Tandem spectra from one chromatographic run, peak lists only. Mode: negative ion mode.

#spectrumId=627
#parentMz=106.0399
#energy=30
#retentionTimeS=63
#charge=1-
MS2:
65.0132(100)
106.0399(63)
END

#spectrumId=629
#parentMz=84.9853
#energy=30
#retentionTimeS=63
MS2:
57.9743(100)
84.9853(6)
END

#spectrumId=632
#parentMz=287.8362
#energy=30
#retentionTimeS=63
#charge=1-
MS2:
57.9744(7)
165.9160(4)
229.8608(100)
END

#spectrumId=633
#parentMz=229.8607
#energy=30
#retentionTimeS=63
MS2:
57.9744(82)
165.9160(29)
229.8607(100)
END

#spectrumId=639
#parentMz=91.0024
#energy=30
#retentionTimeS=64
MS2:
53.7452(100)
70.8431(96)
76.2919(97)
END

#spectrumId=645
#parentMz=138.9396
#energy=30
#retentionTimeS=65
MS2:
57.9744(100)
66.1398(5)
96.4100(5)
END

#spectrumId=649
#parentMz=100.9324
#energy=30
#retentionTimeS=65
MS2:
64.0811(2)
73.0281(3)
100.9324(100)
END

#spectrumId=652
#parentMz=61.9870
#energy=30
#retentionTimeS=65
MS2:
61.9870(100)
END

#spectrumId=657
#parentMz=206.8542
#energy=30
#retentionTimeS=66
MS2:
57.9743(100)
206.8543(64)
END

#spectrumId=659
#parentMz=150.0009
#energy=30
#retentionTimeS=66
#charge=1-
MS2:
57.9743(7)
66.0882(1)
122.8750(1)
150.0009(100)
END

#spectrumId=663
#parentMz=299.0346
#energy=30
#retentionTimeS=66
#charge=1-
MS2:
79.9561(13)
95.9510(3)
96.9589(100)
141.0447(4)
171.1020(3)
299.0346(57)
END

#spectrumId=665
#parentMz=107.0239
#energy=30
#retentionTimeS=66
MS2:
60.9443(80)
70.9307(83)
75.0014(100)
END

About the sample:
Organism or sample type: Arabidopsis thaliana
Acquired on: Thermo Q Exactive HF hybrid Orbitrap
Sample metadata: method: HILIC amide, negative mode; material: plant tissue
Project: Arabidopsis Nit1 knockout metabolomics
Accession: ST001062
